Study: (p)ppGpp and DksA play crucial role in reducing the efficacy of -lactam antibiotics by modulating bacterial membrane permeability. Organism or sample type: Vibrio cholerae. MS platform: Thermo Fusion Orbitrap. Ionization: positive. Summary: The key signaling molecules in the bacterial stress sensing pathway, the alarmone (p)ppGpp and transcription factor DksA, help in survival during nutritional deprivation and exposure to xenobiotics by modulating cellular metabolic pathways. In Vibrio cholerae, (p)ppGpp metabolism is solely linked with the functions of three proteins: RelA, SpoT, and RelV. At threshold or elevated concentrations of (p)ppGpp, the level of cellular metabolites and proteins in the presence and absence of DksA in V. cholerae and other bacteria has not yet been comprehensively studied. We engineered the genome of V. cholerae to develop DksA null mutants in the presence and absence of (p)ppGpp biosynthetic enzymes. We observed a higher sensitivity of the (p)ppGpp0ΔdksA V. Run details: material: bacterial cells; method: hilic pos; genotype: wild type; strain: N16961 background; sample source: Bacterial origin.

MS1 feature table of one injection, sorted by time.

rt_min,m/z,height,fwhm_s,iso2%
6.78,322.761,2.4e4,35,-
6.78,391.284,1.5e4,67,-
6.78,418.676,1.3e4,30,-
6.78,98.071,1.1e4,97,-
6.78,404.699,9.4e3,25,-
6.78,218.860,9.0e3,30,-
6.78,283.224,8.6e3,41,-
6.78,179.064,8.5e3,14,-
6.78,520.629,8.3e3,28,-
6.78,248.829,7.9e3,30,-
6.81,293.288,4.0e4,163,-
6.81,360.717,2.8e4,34,-
6.81,199.169,1.7e4,102,-
6.81,436.647,1.3e4,30,-
6.81,398.673,1.3e4,30,-
6.81,145.108,1.1e4,9,-
6.81,264.253,1.1e4,65,-
6.81,263.249,9.5e3,34,-
6.81,264.755,9.1e3,28,-
6.81,256.834,7.2e3,19,-
6.81,276.196,6.8e3,11,-
6.81,382.717,6.2e3,25,-
6.84,313.002,2.2e4,7,-
6.84,254.836,1.7e4,30,-
6.84,420.673,1.5e4,30,-
6.84,334.694,1.1e4,25,-
6.84,422.671,1.0e4,25,-
6.84,366.725,9.9e3,25,-
6.84,318.720,9.7e3,25,-
6.84,364.712,8.6e3,34,-
6.84,157.080,7.4e3,14,-
6.84,394.649,7.2e3,14,-
6.84,290.780,7.1e3,30,-
6.84,380.720,6.1e3,12,-
6.84,478.632,5.9e3,18,-
6.84,241.216,5.7e3,18,-
6.84,107.086,5.6e3,14,-
6.84,81.045,5.6e3,14,-
6.87,279.272,4.1e4,154,-
6.87,275.046,3.2e4,9,-
6.87,215.175,3.0e4,9,-
6.87,85.101,1.9e4,104,-
6.87,247.227,1.5e4,95,-
6.87,189.069,1.3e4,9,-
6.87,71.086,1.1e4,69,-
6.87,350.958,1.0e4,7,-
6.87,158.165,9.3e3,23,-
6.87,306.300,7.6e3,48,-
6.87,306.243,6.5e3,12,-
6.90,174.087,1.7e4,28,-
6.90,297.217,1.5e4,27,-
6.90,194.139,1.4e4,11,-
6.90,141.164,1.3e4,161,-
6.90,217.107,1.2e4,99,-
6.90,89.060,1.0e4,50,-
6.90,190.053,1.0e4,7,-
6.90,152.888,9.2e3,25,-
6.90,139.075,7.1e3,42,-
6.93,667.229,7.8e4,7,-
6.93,129.102,4.5e4,11,-
6.93,689.211,4.3e4,7,-
6.93,229.059,4.0e4,9,-
6.93,149.023,3.8e4,108,-
6.93,779.118,3.2e4,7,-
6.93,267.014,2.5e4,9,-
6.93,289.274,2.2e4,142,-
6.93,420.319,1.9e4,102,-
6.93,151.097,1.5e4,97,-
6.93,251.040,1.3e4,7,-
6.93,205.086,1.0e4,51,-
6.93,176.093,8.9e3,27,-
6.93,257.248,7.8e3,16,-
6.93,173.092,7.6e3,16,-
6.93,144.102,6.7e3,23,-
6.93,199.039,5.9e3,12,-
6.93,289.237,5.8e3,12,-
6.96,96.922,2.7e4,30,-
6.96,277.265,2.1e4,65,-
6.96,131.082,1.9e4,19,-
6.96,246.784,1.6e4,25,-
6.96,180.159,1.1e4,50,-
6.96,215.125,1.1e4,30,-
6.96,170.854,9.9e3,27,-
6.96,294.790,9.2e3,19,-
6.96,410.720,9.1e3,18,-
6.96,199.206,8.8e3,46,-
6.96,99.081,8.8e3,53,-
6.96,116.082,7.7e3,12,-
6.96,269.211,7.4e3,44,-
6.96,110.060,7.2e3,48,-
6.96,96.045,6.8e3,16,-
6.96,171.138,6.5e3,37,-
6.96,312.762,6.4e3,23,-
6.96,537.166,5.8e3,30,-
6.96,286.777,5.6e3,16,-
6.96,83.086,5.5e3,28,-
6.99,148.657,3.2e4,30,-
6.99,144.928,2.8e4,28,-
6.99,308.767,2.6e4,30,-
6.99,262.758,2.3e4,23,-
